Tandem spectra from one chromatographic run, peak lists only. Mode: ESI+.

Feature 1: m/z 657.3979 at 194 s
strong (>30%): 263.125 360.183
medium (5-30%): 171.128 199.125 264.128 361.186
weak (<5%): 70.029 126.028 169.112 195.094 197.109 296.185 298.200 362.190 395.258 459.256

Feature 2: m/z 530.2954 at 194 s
strong (>30%): 155.058 229.138
medium (5-30%): 70.029 116.042 120.053 127.060 183.128 217.116 230.142 302.138
weak (<5%): 110.042 136.050 156.060 215.121 245.112 274.144 284.125 376.176 376.216 396.204 419.206 489.267

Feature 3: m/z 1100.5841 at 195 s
strong (>30%): 365.210 594.324 838.450 1100.583
medium (5-30%): 230.098 245.114 337.214 360.183 366.213 440.246 595.327 596.328 609.340 839.453 871.475 872.477
weak (<5%): 217.116 263.125 399.196 577.297 610.343 840.455

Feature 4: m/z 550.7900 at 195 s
strong (>30%): 230.097 337.214
medium (5-30%): 70.030 133.035 136.050 155.058 183.129 213.069 217.116 231.100 235.128 245.113 252.120 263.124 338.217 365.210 366.214 399.195
weak (<5%): 229.139 240.154 326.197 360.185

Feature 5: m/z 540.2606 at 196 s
strong (>30%): 91.022 105.040 117.042 119.058 122.000 129.043 131.060 133.075 141.045 143.061 145.076 155.062 157.078 167.064 169.079 171.095 181.080 195.097 213.146 215.121 365.203 383.215

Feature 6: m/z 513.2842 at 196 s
strong (>30%): 245.099
medium (5-30%): 70.030 72.046 120.053 171.128 195.094 199.124 209.075 217.115 227.086 229.137 246.102 342.172 343.174 358.204 427.265 455.261 456.262 472.287 486.268
weak (<5%): 283.117 473.292

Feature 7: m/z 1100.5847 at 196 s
strong (>30%): 365.210 594.324 838.449 1100.583
medium (5-30%): 217.116 230.098 245.113 263.125 337.214 360.183 366.213 440.245 577.299 595.327 596.330 609.339 610.342 839.452 871.475 872.478
weak (<5%): 399.196 840.455

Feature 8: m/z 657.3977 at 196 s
strong (>30%): 263.125 360.183
medium (5-30%): 171.127 197.109 199.125 229.138 264.128 361.187
weak (<5%): 70.030 126.028 169.112 186.067 195.093 217.115 245.111 296.184 298.200 362.189 459.254

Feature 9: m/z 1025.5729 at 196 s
strong (>30%): 583.322 781.463 827.433 828.435 1025.573
medium (5-30%): 245.098 342.172 373.165 455.260 584.325 653.403 682.392 782.466 829.438
weak (<5%): 199.125 326.196 355.150 427.265 472.288 555.327 654.405 783.467

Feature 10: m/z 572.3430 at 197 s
strong (>30%): 169.112 197.109 217.116 376.215 473.272 474.274
medium (5-30%): 70.030 98.029 120.053 126.028 170.115 195.094 229.137 245.114 246.117 263.125 279.157 342.172 360.182 377.218 475.276 572.340

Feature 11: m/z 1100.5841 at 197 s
strong (>30%): 365.210 594.324 595.326 838.448 1100.584
medium (5-30%): 217.118 230.097 245.113 263.124 337.215 360.183 366.213 440.245 577.298 596.324 609.339 839.453 871.475 872.478
weak (<5%): 399.195 610.343 840.453

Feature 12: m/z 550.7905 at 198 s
strong (>30%): 183.129 230.097 337.214 365.210
medium (5-30%): 70.030 116.042 136.050 155.058 211.126 213.069 213.105 217.116 229.138 231.084 235.128 245.112 252.120 263.125 326.197 338.214 399.197 439.284

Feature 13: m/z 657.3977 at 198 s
strong (>30%): 263.125 360.183
medium (5-30%): 171.128 197.109 199.125 229.138 264.127 361.186
weak (<5%): 70.030 116.043 126.028 169.111 183.128 195.094 211.125 217.113 244.113 296.186 298.201 326.199 362.189 459.255

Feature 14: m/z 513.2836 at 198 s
strong (>30%): 116.042 283.116
medium (5-30%): 70.029 120.053 171.127 183.129 229.138 239.124 245.100 255.119 284.118 342.173 396.207 455.261
weak (<5%): 86.064 136.049 211.127 217.118 244.113 263.126 326.196 456.268

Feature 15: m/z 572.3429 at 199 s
strong (>30%): 169.112 197.109 217.116 376.215 473.272 474.275
medium (5-30%): 70.029 98.030 116.043 120.053 126.028 195.094 198.112 229.138 245.113 263.124 279.156 342.172 360.183 377.219 572.341
weak (<5%): 246.118

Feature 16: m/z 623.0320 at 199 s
strong (>30%): 477.986 540.004 558.015 623.031
medium (5-30%): 129.042 143.060 155.061 167.063 169.079 181.081 331.944 351.952 365.203 383.214 393.964 413.971 415.967 455.983 457.979 475.990 504.238 541.005

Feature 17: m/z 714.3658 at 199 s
strong (>30%): 244.114
medium (5-30%): 147.052 227.088 229.138 245.114 326.197 337.214 360.184 365.209
weak (<5%): 70.029 86.064 116.042 130.024 155.057 183.129 197.109 211.126 230.097 263.126 656.324 711.367 712.406

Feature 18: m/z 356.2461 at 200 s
strong (>30%): 154.136 197.145 243.154
medium (5-30%): 70.030 98.066 116.043 120.032 128.081 136.059 140.119 155.138 211.163 222.087 229.138 233.123 239.159 244.157 249.099 249.158 257.170 277.153 354.222

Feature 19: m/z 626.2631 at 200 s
strong (>30%): 623.031
medium (5-30%): 117.042 155.061 167.063 171.057 181.080 229.139 263.126 285.122 360.184 365.203 383.214 541.008 622.029 624.034
weak (<5%): 129.043 131.060 143.061 195.096 478.988 504.240 559.014

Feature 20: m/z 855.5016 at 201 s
strong (>30%): 360.183 397.237 496.309
medium (5-30%): 197.109 263.125 296.185 298.165 361.186 398.240 497.312 855.498
weak (<5%): 169.112 199.088 229.139 244.115 299.166 326.198 369.243 395.258 459.255 468.314 478.298

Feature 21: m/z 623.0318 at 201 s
strong (>30%): 477.985 540.004 558.014 623.031
medium (5-30%): 269.922 289.930 331.944 351.951 393.964 413.970 415.965 455.984 457.980 475.989 541.008
weak (<5%): 353.947 395.960

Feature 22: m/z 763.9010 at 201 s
strong (>30%): 244.114
medium (5-30%): 147.052 245.116 263.124 337.215 365.209 609.338 656.325 657.327
weak (<5%): 70.030 183.128 211.127 217.116 227.086 229.139 235.127 246.118 252.119 326.198 357.206 360.183 610.340

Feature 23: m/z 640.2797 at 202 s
strong (>30%): 93.038 117.042 129.043 131.059 143.061 145.077 155.062 157.078 167.063 169.079 171.058 181.080 197.112 207.098 229.138 237.148 365.203 366.206 383.215 486.226 504.237 505.241

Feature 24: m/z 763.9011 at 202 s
strong (>30%): 244.114
medium (5-30%): 147.052 245.116 263.125 337.214 360.183 365.211 609.341 656.325
weak (<5%): 70.030 183.128 211.128 217.115 227.087 229.138 235.128 246.118 326.196 357.205 366.211 413.196 657.329

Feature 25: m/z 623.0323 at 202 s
strong (>30%): 477.986 540.004 558.015 623.032
medium (5-30%): 183.128 289.931 331.944 351.952 393.964 413.971 415.966 455.983 457.978 475.989 541.005
weak (<5%): 229.139 231.109 269.924 290.915 353.947 478.986

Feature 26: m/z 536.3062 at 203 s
strong (>30%): 229.138 326.198
medium (5-30%): 70.029 126.028 183.092 230.141 327.200
weak (<5%): 116.043 167.095 183.128 195.093 308.150

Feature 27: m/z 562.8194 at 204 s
strong (>30%): 171.128 199.089 199.125 227.086 229.102 245.112 342.173 344.173 455.261 472.288
medium (5-30%): 70.030 72.046 118.058 120.053 217.116 326.161 345.176 358.204 427.265 456.263 486.268 555.328

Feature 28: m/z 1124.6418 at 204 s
strong (>30%): 583.324 781.464 926.503 927.506 1124.640
medium (5-30%): 342.172 344.173 455.261 472.237 584.326 653.403 682.394 782.466 783.471 928.509
weak (<5%): 454.225 472.287 486.265 555.327 585.327 654.405 929.511

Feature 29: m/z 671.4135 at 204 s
strong (>30%): 473.272 474.275
medium (5-30%): 120.053 217.116 245.113 279.158 360.184 376.216 377.219 475.277
weak (<5%): 70.029 126.028 171.128 195.094 199.125 263.125 342.172 361.187

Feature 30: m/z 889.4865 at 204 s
strong (>30%): 383.222 627.350
medium (5-30%): 217.116 229.138 245.113 263.125 286.164 360.184 384.225 399.196 530.295 628.355 889.486
weak (<5%): 155.058 230.142 235.128 337.213 385.228 507.258 629.355 661.337 790.419

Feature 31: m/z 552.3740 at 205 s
strong (>30%): 183.129 211.126 229.138
medium (5-30%): 70.029 86.063 184.132 212.130 230.141 324.219 342.228 552.374
weak (<5%): 98.028 116.042 120.053 126.028 213.106 244.114 306.207 326.202 421.275 439.286

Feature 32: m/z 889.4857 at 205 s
strong (>30%): 229.138 383.221 627.350
medium (5-30%): 217.116 245.113 263.125 286.164 360.184 384.225 399.196 628.354 889.487
weak (<5%): 155.058 230.142 235.128 287.167 365.210 385.228 507.257 530.296 629.357 790.417

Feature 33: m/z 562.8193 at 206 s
strong (>30%): 70.030 171.127 199.089 199.125 227.086 229.138 245.111 342.171 344.172 455.262 456.264 472.286
medium (5-30%): 116.042 118.059 120.053 217.115 229.101 244.116 326.160 345.175 427.264 486.266

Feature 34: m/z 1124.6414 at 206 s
strong (>30%): 583.324 781.464 926.503 927.505 1124.640
medium (5-30%): 342.172 344.173 455.261 472.237 472.288 584.321 653.402 654.405 682.392 782.464 783.471 928.507
weak (<5%): 229.138 454.221 486.269 585.324 929.514

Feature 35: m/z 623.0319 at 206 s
strong (>30%): 477.985 540.004 623.032
medium (5-30%): 289.931 331.944 351.950 373.956 393.964 413.971 415.966 455.983 457.979 475.990 541.007 558.015
weak (<5%): 229.138 269.924 329.948

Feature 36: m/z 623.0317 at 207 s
strong (>30%): 477.986 540.004 558.016 623.031
medium (5-30%): 229.138 269.923 289.931 331.944 351.951 353.947 393.964 413.970 415.965 455.982 457.980 475.989 541.006
weak (<5%): 125.964 287.936 373.955 395.959 478.983

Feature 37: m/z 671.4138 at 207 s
strong (>30%): 473.272 474.274
medium (5-30%): 120.053 217.116 229.138 245.112 263.125 279.156 360.184 376.216
weak (<5%): 70.029 126.028 171.128 195.093 197.110 199.126 211.127 342.173 361.185 377.217 475.277

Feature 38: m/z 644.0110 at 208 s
strong (>30%): 155.058 183.128 211.126 217.115 229.138 345.173 532.232
medium (5-30%): 70.029 116.043 120.052 129.076 244.114 245.108 263.125 326.197 342.232 349.140 462.228 533.235 641.330 642.323 644.012

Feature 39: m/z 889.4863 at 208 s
strong (>30%): 229.138 244.114 383.222 627.348
medium (5-30%): 70.030 155.058 183.127 211.127 215.123 217.115 230.098 230.138 245.111 263.124 286.164 326.197 360.184 384.226 399.200 473.268 628.346 889.483

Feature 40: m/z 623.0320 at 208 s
strong (>30%): 477.986 540.004 558.015 623.032
medium (5-30%): 212.085 229.138 289.931 331.944 351.952 353.947 393.964 413.971 415.966 455.983 457.978 475.990 541.007
weak (<5%): 125.964 287.936 373.957 395.959 478.988

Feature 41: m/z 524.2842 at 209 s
strong (>30%): 169.054 181.076 215.121 225.122 282.147 310.144 395.221 411.197
medium (5-30%): 70.030 120.053 130.039 155.037 197.051 216.126 226.127 266.115 283.150 311.147 349.215 396.225 412.201 524.285

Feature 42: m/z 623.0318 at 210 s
strong (>30%): 477.985 540.004 558.016 623.032
medium (5-30%): 229.139 289.931 331.944 351.951 353.948 393.964 413.970 415.966 455.984 457.981 475.989 541.008
weak (<5%): 269.924 290.916 291.926 329.949 333.940 373.957

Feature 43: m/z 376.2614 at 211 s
strong (>30%): 120.038 174.106 231.133 263.125
medium (5-30%): 91.023 102.025 106.021 106.034 118.036 175.110 203.162 217.115 232.136 259.129 264.128 322.226 340.238
weak (<5%): 86.064 95.054 109.071 123.090 135.090

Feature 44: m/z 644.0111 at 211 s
strong (>30%): 183.130 229.138 326.197 644.011
medium (5-30%): 70.030 86.063 110.043 116.041 120.055 129.076 155.058 171.055 211.125 215.121 217.117 230.096 230.142 244.115 245.103 263.125 269.101 360.184

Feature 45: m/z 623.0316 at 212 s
strong (>30%): 477.986 540.004 558.015 623.032
medium (5-30%): 289.930 331.944 351.951 393.964 413.971 415.966 455.983 457.978 475.990 541.007
weak (<5%): 229.138 269.923 275.101 290.918 291.926 353.948 373.957 478.983

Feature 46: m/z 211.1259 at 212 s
strong (>30%): 70.030 98.029 138.102 154.050 211.127
medium (5-30%): 72.009 86.064 92.989 97.044 111.999 114.061 127.061 130.975 140.118 152.046 153.043 155.056 155.130 166.102 183.126 194.098 209.110

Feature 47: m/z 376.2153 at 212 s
strong (>30%): 174.106 217.116 263.125
medium (5-30%): 91.022 102.025 106.021 106.035 118.037 120.037 175.110 218.121 231.132 259.129
weak (<5%): 70.030 95.053 109.071 116.041 123.089 147.092 148.990 232.138 264.129

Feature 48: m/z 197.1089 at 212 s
strong (>30%): 70.030 98.030 124.086 154.050 197.108
medium (5-30%): 72.046 98.943 100.045 124.992 137.047 141.115 153.042 155.056 169.112 180.080
weak (<5%): 102.967 112.963 126.055 132.930 136.992

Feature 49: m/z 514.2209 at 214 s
strong (>30%): 514.222
medium (5-30%): 70.030 116.043 120.052 129.076 136.049 140.045 169.112 226.137 229.137 263.126 483.205 492.208 492.710 499.218 500.223 505.213 505.715
weak (<5%): 483.704 491.220 496.210 506.213

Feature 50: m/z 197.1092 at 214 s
strong (>30%): 70.030 98.029 124.084 154.051 169.111 197.109
medium (5-30%): 72.046 92.990 100.046 111.998 141.114 153.042 155.054 180.081
weak (<5%): 126.014 136.997 155.949 164.071

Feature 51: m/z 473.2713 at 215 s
strong (>30%): 118.037 174.106 215.101 215.119 231.133 259.130 360.183
medium (5-30%): 70.030 91.023 116.042 120.053 145.077 146.036 175.110 216.106 216.122 232.135 243.096 260.134 261.110 361.185 473.273

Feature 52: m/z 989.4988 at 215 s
strong (>30%): 229.138 326.196 955.448 972.475 973.479 989.499
medium (5-30%): 70.030 120.052 183.129 213.105 227.088 230.096 244.114 360.186 643.330 712.391 937.436 938.444 953.480 954.474 956.456 971.486

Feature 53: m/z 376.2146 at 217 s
strong (>30%): 174.106 263.125
medium (5-30%): 91.023 106.035 118.037 120.038 130.975 145.077 175.109 217.116 218.120 231.133 236.066 264.129 293.102
weak (<5%): 86.063 102.025 107.040 132.057 232.136 259.131 284.096

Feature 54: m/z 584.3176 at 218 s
strong (>30%): 183.129 211.126 231.108 259.104 326.198
medium (5-30%): 70.029 110.042 116.042 169.112 184.133 212.129 219.095 227.100 229.138 232.109 236.122 244.114 255.097 260.105 263.124 283.096 360.180

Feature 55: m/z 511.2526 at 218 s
strong (>30%): 227.101 255.098
medium (5-30%): 130.039 228.105 229.138 256.102 283.095
weak (<5%): 70.030 284.099

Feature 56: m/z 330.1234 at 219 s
strong (>30%): 185.051 227.060 236.065 284.099 293.103
medium (5-30%): 86.063 174.026 195.038 213.054 218.052 227.103 245.071 255.098 261.094 264.065 267.087 275.093 279.105 282.073 301.106 303.108 313.074

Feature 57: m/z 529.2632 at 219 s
strong (>30%): 227.101 255.098
medium (5-30%): 130.038 228.105 229.139 256.101 283.095 284.098
weak (<5%): 70.029

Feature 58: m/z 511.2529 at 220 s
strong (>30%): 227.101 255.099
medium (5-30%): 70.029 130.039 228.104 229.138 256.102 268.059 283.095 335.139
weak (<5%): 158.037 263.122 267.072 284.099

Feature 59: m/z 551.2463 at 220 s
strong (>30%): 420.147 438.159 533.233 551.246
medium (5-30%): 70.029 86.063 116.043 229.137 244.112 251.121 263.127 295.093 305.080 323.090 324.089 326.199 341.102 421.151 439.161 505.242 506.237 534.238

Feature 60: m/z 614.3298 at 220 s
strong (>30%): 183.130 261.121 289.117
medium (5-30%): 116.042 176.024 194.037 211.126 212.130 229.138 231.108 259.105 262.124 263.124 287.103 290.120 326.198 386.172 498.230 611.311 612.319
weak (<5%): 166.039 461.272

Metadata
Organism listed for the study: Skin microbe isolates
Mass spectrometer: impact HD
Study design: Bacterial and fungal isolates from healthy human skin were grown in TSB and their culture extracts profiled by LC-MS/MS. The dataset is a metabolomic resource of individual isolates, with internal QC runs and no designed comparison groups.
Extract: SPE HLB, 100% MeOH elution
Medium: TSB
Material: culture extract of skin isolate
Setting: human skin isolate
Study: Human Skin Microbiome Isolates
